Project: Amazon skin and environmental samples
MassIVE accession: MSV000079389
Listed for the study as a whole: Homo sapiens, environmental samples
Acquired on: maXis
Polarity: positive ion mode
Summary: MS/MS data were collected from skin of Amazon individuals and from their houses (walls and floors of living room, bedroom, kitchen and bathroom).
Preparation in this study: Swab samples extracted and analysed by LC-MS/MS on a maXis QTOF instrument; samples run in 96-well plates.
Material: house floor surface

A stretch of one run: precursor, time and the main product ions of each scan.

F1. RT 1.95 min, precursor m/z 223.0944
mz,intensity
223.096,999
207.104,107
193.056,108
181.081,89
165.058,100
121.075,107
107.052,91
105.035,91
103.082,108
95.085,85

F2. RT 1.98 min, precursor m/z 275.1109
mz,intensity
275.110,999
261.106,113
257.247,130
257.144,132
217.107,95
194.085,112
187.086,94
186.123,98
148.113,127
105.035,96

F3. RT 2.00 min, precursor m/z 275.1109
mz,intensity
275.110,999
259.152,94
229.082,81
215.145,91
194.085,114
193.095,81
193.075,99
172.131,81
155.071,110
147.078,84

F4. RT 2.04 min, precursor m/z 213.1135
mz,intensity
211.145,458
196.111,640
195.104,999
172.129,577
151.074,603
137.100,567
123.081,531
119.061,489
114.065,421
105.033,426

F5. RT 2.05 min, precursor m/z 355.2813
mz,intensity
355.280,999
314.245,174
294.145,166
277.127,466
254.186,215
223.092,533
221.077,197
219.055,176
211.180,290
157.084,693

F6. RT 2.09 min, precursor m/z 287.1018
mz,intensity
287.105,999
271.166,317
270.071,635
252.139,296
236.023,382
209.076,454
151.048,300
114.066,326
106.089,647
105.037,652

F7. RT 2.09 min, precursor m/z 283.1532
mz,intensity
283.152,999
265.137,144
251.152,124
223.095,146
153.060,127
134.090,137
133.090,127
114.065,276
99.048,141
93.068,122

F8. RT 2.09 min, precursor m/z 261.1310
mz,intensity
261.130,999
244.119,168
227.131,215
203.072,175
202.049,239
156.137,307
141.055,215
127.111,187
105.033,227
95.047,213

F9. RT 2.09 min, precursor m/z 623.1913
mz,intensity
445.134,236
323.149,175
269.116,175
268.105,764
265.154,127
239.037,128
180.065,173
128.056,228
127.051,999
81.033,190

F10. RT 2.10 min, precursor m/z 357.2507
mz,intensity
355.285,201
314.246,98
254.186,126
224.096,82
223.096,245
212.186,126
211.182,361
180.066,999
157.084,272
105.034,775

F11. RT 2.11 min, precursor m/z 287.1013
mz,intensity
287.105,999
285.274,306
273.062,259
249.154,277
229.989,255
192.033,343
156.073,266
114.069,295
106.036,284
95.046,244

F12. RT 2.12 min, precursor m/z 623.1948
mz,intensity
444.139,262
352.106,157
275.046,130
269.106,189
268.108,640
207.075,168
183.098,127
128.066,130
127.050,999
81.033,217

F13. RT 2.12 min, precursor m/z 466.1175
mz,intensity
466.117,999
291.143,312
288.111,338
287.100,547
275.114,240
267.159,335
267.121,294
265.113,285
223.096,317
105.031,244

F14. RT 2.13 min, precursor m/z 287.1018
mz,intensity
287.103,999
254.039,131
250.085,121
229.156,126
209.119,119
166.055,118
165.093,213
152.186,162
105.033,140
95.048,175

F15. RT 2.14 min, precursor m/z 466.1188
mz,intensity
466.115,711
291.147,999
287.101,971
285.168,238
269.101,353
267.155,499
267.119,412
265.142,342
151.048,243
133.088,247

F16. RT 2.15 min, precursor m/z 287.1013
mz,intensity
287.100,999
285.192,150
268.127,152
242.095,154
226.098,174
208.082,154
139.078,146
114.064,245
105.034,170
99.041,152

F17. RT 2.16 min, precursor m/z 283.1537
mz,intensity
283.151,999
274.025,170
267.124,172
265.140,326
249.145,177
201.116,154
177.118,233
133.086,199
114.067,187
85.065,152

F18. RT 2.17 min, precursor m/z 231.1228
mz,intensity
231.120,999
215.061,141
197.119,216
187.125,155
183.103,146
179.109,139
172.096,196
172.066,146
153.091,191
129.071,152

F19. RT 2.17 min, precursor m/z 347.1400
mz,intensity
345.177,141
311.117,197
293.118,163
269.117,194
211.090,173
211.070,157
185.082,999
157.085,149
154.068,141
153.053,338

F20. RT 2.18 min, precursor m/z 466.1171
mz,intensity
466.115,977
291.147,559
290.085,617
288.095,675
287.102,919
285.135,484
267.160,999
267.121,755
265.139,604
223.095,653

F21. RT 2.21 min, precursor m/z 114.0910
mz,intensity
114.092,999
97.066,230

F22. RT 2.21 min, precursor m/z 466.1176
mz,intensity
466.119,932
291.144,999
290.087,490
269.139,642
267.158,752
267.123,436
265.141,630
265.116,405
225.109,393
223.094,347

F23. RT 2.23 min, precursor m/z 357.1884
mz,intensity
355.280,295
223.094,321
211.183,83
181.083,58
181.055,60
180.066,71
158.088,131
157.084,999
134.065,60
91.056,81

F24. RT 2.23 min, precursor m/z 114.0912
mz,intensity
114.091,999
90.952,95

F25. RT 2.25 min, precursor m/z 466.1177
mz,intensity
466.119,999
292.149,245
291.146,518
268.112,169
267.157,195
267.121,352
265.139,214
261.098,247
251.126,216
225.111,224

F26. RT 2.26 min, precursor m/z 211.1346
mz,intensity
193.125,999
192.094,689
184.101,706
167.076,568
159.108,594
151.112,568
136.047,577
131.085,620
111.006,568
95.049,991

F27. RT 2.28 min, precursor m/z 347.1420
mz,intensity
328.282,210
312.130,183
311.128,359
251.106,170
211.080,506
186.083,174
185.081,999
183.075,205
154.063,379
153.056,187

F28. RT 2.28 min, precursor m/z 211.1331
mz,intensity
209.113,561
197.107,570
195.104,999
193.091,876
169.126,578
155.049,640
154.093,570
151.134,578
150.123,631
105.076,736

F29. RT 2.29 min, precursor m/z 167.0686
mz,intensity
167.072,999
162.010,227
155.002,237
143.157,244
127.018,237
123.122,237
123.098,317
123.082,358
107.087,431
93.038,227

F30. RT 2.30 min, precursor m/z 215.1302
mz,intensity
199.097,741
197.082,536
172.133,482
155.106,614
155.073,849
154.124,999
153.829,464
109.101,729
95.085,716
91.060,433
